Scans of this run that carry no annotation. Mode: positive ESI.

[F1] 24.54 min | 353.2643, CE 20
mz,intensity
45.0324,52
57.0712,100
64.0009,11
71.0863,47
201.1818,11
308.7760,11
347.1919,41

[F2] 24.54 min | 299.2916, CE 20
mz,intensity
45.0341,100
55.9359,52
120.9535,62
124.0797,10
138.9645,94
164.9552,10
182.9915,34
193.9295,48
196.0190,56
216.0903,10

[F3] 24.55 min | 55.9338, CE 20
mz,intensity
55.9360,68
55.9571,100

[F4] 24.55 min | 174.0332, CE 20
mz,intensity
102.4047,100

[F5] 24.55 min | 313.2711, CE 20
mz,intensity
45.0326,100
89.0582,90
103.0754,78
203.9152,18
256.0850,18

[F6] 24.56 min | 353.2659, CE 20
mz,intensity
45.0329,100
72.0047,15
147.8562,36
205.2101,41
265.9374,34
266.9144,63
294.1783,40
294.9651,58

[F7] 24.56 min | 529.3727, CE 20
mz,intensity
45.0451,94
80.9473,84
136.0321,13
149.0938,100
261.7724,49
315.1799,43
413.0757,40
468.2607,13
513.7895,13

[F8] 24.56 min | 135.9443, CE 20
mz,intensity
53.0378,100
72.0474,13

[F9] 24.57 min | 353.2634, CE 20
mz,intensity
43.0536,93
45.0331,89
60.0439,76
158.9209,87
166.0911,100

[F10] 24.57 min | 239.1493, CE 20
mz,intensity
45.0328,100
72.9376,37
115.9566,43
124.0657,8
137.9800,46
180.0016,45

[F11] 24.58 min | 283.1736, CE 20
mz,intensity
41.0386,100
43.0549,24
45.0346,61
45.9141,6
55.0533,28
57.0699,28
69.0690,82
72.1302,6
83.0856,28
86.0959,28
148.8961,22
240.9479,9
241.8064,13
245.9207,20

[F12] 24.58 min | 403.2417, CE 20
mz,intensity
40.9613,41
55.0064,10
118.9275,10
162.0882,22
179.1148,10
196.8518,44
282.9558,39
284.1418,46
297.2739,44
312.2912,44
403.2394,100

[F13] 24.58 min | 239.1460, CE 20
mz,intensity
45.0336,70
63.0412,100
72.9346,65
89.0613,83
226.8680,22

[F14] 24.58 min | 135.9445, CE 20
mz,intensity
71.9277,100
93.3601,26
94.8360,26

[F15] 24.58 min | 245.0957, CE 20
mz,intensity
41.0388,100
43.0187,59
62.9814,49
71.9594,13
79.9367,13
107.9329,13

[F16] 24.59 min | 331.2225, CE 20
mz,intensity
57.0698,44
98.9858,56
113.9502,36
130.9803,23
145.9646,38
152.9138,67
169.9881,24
177.0551,10
198.9298,44
210.9737,58
212.9849,42
217.0087,32
313.2522,40
331.2223,100

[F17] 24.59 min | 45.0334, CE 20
mz,intensity
43.7984,100

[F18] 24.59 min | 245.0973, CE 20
mz,intensity
106.9405,61
183.9087,100
202.1505,22
228.8419,22

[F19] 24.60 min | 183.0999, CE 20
mz,intensity
111.9772,39
136.0064,39
138.9609,100
142.9406,39

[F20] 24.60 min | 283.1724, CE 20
mz,intensity
41.0379,42
43.0155,17
45.0337,100
47.0609,19
57.0691,18
59.0497,20
69.0705,18
81.0678,24
87.3845,4
89.0614,11
148.8995,16
149.8470,5
155.4123,22
159.0126,16

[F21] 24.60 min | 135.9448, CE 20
mz,intensity
56.9655,100

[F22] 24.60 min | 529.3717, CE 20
mz,intensity
45.0326,66
58.0743,100
167.9665,12
233.2136,12
248.2040,52
286.8367,68
366.8006,25

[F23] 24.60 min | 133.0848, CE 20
mz,intensity
44.7985,100
100.3349,100

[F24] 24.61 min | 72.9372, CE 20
mz,intensity
55.9339,100
64.1619,4

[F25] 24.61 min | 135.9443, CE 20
mz,intensity
61.0949,100
67.9296,100
93.2630,100

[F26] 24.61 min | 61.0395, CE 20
mz,intensity
49.1030,100

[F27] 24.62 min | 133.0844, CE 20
mz,intensity
61.1231,100

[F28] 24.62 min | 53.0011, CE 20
mz,intensity
52.9994,100

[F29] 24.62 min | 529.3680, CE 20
mz,intensity
128.0324,19
134.0867,75
321.8285,52
321.9043,71
359.2108,67
403.2320,100
443.8838,73
468.8329,73
476.8060,44
485.3446,73
529.3676,62

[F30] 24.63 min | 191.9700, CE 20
mz,intensity
44.4918,9
55.9348,100
56.9409,25
122.9888,17
159.2721,9

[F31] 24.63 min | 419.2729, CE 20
mz,intensity
111.9007,15
257.1273,15
260.8782,62
266.8474,53
274.9283,47
366.1883,15
419.2751,100

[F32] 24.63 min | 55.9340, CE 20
mz,intensity
55.9336,100

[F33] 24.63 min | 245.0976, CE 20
mz,intensity
43.0540,100
146.9867,35
237.8757,33
245.0989,55

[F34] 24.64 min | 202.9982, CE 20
mz,intensity
49.2904,25
59.0499,100
132.9388,78

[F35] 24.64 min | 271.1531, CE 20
mz,intensity
45.0332,45
56.9656,89
122.0571,16
140.9180,41
201.0656,86
206.8027,16
231.0174,80
243.8752,100
254.2502,91

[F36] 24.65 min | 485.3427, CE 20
mz,intensity
41.0088,13
41.0398,36
45.0340,67
57.0819,100
89.0600,91
209.1171,69
291.2303,58
345.9393,31
359.1996,36
359.3475,87
378.1888,43
446.2685,39
446.7032,30

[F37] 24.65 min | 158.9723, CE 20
mz,intensity
50.4760,9
55.9346,29
56.9421,100
122.5020,8

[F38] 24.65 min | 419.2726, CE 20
mz,intensity
47.6686,36
62.3395,36
81.5581,36
116.5875,36
213.9010,36
247.6592,36
344.4389,36
419.2762,100

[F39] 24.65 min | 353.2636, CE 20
mz,intensity
41.0402,80
45.0321,59
61.0378,100
143.0685,49
238.9757,11
258.0809,11
295.8969,32
330.8968,43

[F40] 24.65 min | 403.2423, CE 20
mz,intensity
57.0747,78
72.0875,24
148.8525,100
196.8910,43
216.9044,24
241.0825,89

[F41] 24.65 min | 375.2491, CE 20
mz,intensity
115.8826,3
196.9486,13
198.2543,3
206.0463,9
206.8935,8
224.9068,11
320.3665,3
348.9335,11
375.2455,100

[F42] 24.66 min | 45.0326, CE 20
mz,intensity
45.0325,100

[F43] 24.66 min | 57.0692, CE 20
mz,intensity
55.9345,100

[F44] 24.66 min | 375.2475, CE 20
mz,intensity
64.0914,3
196.2367,3
314.0262,7
375.2476,100

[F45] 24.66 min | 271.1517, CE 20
mz,intensity
45.0335,100
150.9106,38
154.9068,12
180.9173,60
197.1471,12
218.8648,13

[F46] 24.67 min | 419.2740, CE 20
mz,intensity
98.0837,22
337.6586,22
359.1719,80
403.8383,85
419.2726,100

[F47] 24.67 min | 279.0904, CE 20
mz,intensity
55.9344,100
56.9414,75
71.9278,41
111.1160,31
114.9844,34
117.9340,55
127.8850,43
135.9426,41
144.9585,41
159.9825,48
160.9628,43
202.9986,46
220.0271,41
279.0917,46

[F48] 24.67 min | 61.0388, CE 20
mz,intensity
43.9837,100

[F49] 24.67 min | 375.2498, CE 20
mz,intensity
123.1151,3
177.1848,3
183.9232,12
252.8730,7
284.2690,12
302.0848,3
338.6991,3
375.2477,100

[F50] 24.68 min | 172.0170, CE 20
mz,intensity
54.9472,84
55.9337,100
88.0439,18
92.3333,18
98.8448,18
113.1979,18

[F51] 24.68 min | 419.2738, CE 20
mz,intensity
142.0943,44
164.8260,7
412.0708,21
419.2759,100

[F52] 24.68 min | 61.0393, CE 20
mz,intensity
44.9777,100

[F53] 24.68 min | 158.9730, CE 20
mz,intensity
55.9337,87
56.9421,100
59.0482,43
72.9375,28
139.9758,6

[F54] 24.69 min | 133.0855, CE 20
mz,intensity
51.0515,100
67.9322,100
105.0781,100

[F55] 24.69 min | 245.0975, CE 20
mz,intensity
43.0528,93
54.9761,17
57.0697,100
72.0797,91
107.0968,17
150.9358,96
185.9497,65
212.0179,17
226.2505,91

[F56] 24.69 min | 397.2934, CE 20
mz,intensity
45.0336,100
45.0406,51
46.0643,37
57.0689,29
80.9485,33
176.9983,38
188.8370,28
205.9923,53
218.8858,16
259.1936,26
259.9634,26
271.1501,19
272.1528,32
335.4072,40

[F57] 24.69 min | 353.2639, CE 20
mz,intensity
57.0699,100
98.9949,20
190.2200,20
203.0134,78

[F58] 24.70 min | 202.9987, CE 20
mz,intensity
43.0545,51
55.9342,82
55.9826,44
56.9418,100
72.9359,58

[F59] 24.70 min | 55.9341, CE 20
mz,intensity
55.9348,100

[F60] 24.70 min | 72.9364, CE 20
mz,intensity
55.9343,100

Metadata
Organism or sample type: Homo sapiens
Instrument: Bruker TIMS tof MS
Material: urine
Extract: FASP residue (concentrate)
Run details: chromatography: Reversed phase; Bruker Intensity Solo 1.8 C18-2 (2.1 × 100 mm 1.8 μm 90 Å)
Project: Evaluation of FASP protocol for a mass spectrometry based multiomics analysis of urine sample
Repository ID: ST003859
